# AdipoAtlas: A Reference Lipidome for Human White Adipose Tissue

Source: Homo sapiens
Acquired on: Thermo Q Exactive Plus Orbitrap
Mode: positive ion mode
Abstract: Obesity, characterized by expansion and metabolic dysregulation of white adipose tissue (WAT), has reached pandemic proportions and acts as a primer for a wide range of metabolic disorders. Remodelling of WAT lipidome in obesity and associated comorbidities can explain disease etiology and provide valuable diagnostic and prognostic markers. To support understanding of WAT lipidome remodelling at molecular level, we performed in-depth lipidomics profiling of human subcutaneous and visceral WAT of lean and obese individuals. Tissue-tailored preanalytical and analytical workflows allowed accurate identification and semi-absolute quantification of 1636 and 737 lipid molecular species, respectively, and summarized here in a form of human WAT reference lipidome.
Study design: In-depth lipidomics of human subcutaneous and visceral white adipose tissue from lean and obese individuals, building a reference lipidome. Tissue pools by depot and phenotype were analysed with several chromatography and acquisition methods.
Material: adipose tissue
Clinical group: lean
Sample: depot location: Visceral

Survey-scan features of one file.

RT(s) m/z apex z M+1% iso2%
93 246.243 3.8e5 - - -
93 502.293 3.8e5 - - -
93 768.555 2.9e5 1 44 -
93 504.309 2.9e5 - - -
93 300.281 2.8e5 - - -
93 575.396 2.7e5 2 78 -
93 778.539 2.5e5 - - -
93 434.322 2.8e6 1 12 -
93 562.388 6.9e5 - - -
93 770.570 4.6e5 - - -
93 653.433 2.6e5 - - -
94 850.610 3.4e5 1 52 -
94 488.270 2.5e5 - - -
94 514.821 2.4e5 - - -
94 163.098 1.5e6 - - -
94 533.385 2.8e5 - - -
94 506.318 2.3e5 - - -
95 744.554 4.1e5 - - -
95 171.065 4.0e5 - - -
95 742.538 3.9e5 - - -
95 300.299 2.5e5 - - -
95 214.095 2.9e5 - - -
96 211.133 8.2e5 - - -
96 284.099 7.7e5 - - -
96 430.961 4.0e5 3 65 -
96 904.591 2.6e5 - - -
96 480.837 1.1e6 - - -
96 505.390 8.7e5 1 22 -
96 427.314 7.8e5 - - -
96 522.261 4.2e5 - - -
96 498.328 3.8e5 - - -
96 786.565 3.1e5 - - -
96 533.887 2.8e5 - - -
96 351.200 2.7e5 - - -
96 537.231 2.5e5 - - -
96 214.085 2.5e5 - - -
96 472.810 2.5e5 - - -
96 435.288 2.4e5 - - -
97 434.824 1.3e6 - - -
97 579.372 3.8e5 - - -
97 218.212 3.5e5 - - -
97 544.333 2.7e5 - - -
97 214.039 2.4e5 - - -
97 477.359 2.4e5 - - -
98 480.335 1.8e6 1 18 -
98 744.510 1.6e6 2 79 -
98 548.372 1.4e6 2 57 -
98 350.196 1.2e6 - - -
98 504.382 5.4e5 - - -
98 809.072 3.0e5 - - -
98 323.472 2.9e5 - - -
98 603.535 2.5e5 - - -
98 463.343 1.6e6 - - -
98 453.210 8.7e5 1 24 -
98 470.351 6.8e5 2 54 -
98 491.876 3.9e5 2 35 -
98 369.218 3.2e5 - - -
98 760.549 3.1e5 1 51 -
98 227.104 2.8e5 - - -
98 788.581 2.8e5 1 51 -
99 521.257 1.8e6 - - -
99 794.554 7.1e5 - - -
99 446.260 6.9e5 1 26 -
99 781.542 4.7e5 - - -
99 520.377 4.7e5 - - -
99 171.102 3.9e5 - - -
99 427.816 3.5e5 - - -
99 352.232 3.2e5 - - -
99 245.096 3.2e5 - - -
99 477.824 3.0e5 - - -
99 773.545 2.9e5 - - -
99 456.317 2.7e5 - - -
99 577.519 2.4e5 - - -
99 315.816 2.4e5 - - -
99 923.634 2.3e5 - - -
99 163.098 2.2e6 - - -
99 506.362 1.2e6 2 57 -
99 270.218 1.0e6 - - -
99 278.186 6.0e5 - - -
99 505.892 5.4e5 - - -
99 165.077 5.0e5 - - -
99 460.312 4.2e5 - - -
99 227.212 3.6e5 - - -
100 504.884 3.2e5 - - -
100 303.217 2.3e5 - - -
100 434.286 1.4e6 - - -
100 463.845 8.2e5 2 36 -
100 320.243 4.1e5 - - -
100 432.265 3.3e5 - - -
100 507.365 2.6e5 - - -
101 353.232 5.9e5 1 24 -
101 636.380 3.6e5 - - -
101 442.301 3.0e5 - - -
101 520.879 2.9e5 - - -
101 808.064 2.8e5 2 121 -
101 300.283 2.5e5 - - -
101 432.268 2.4e5 - - -
101 415.254 9.4e5 - - -
101 491.374 7.8e5 - - -
101 795.057 6.1e5 - - -
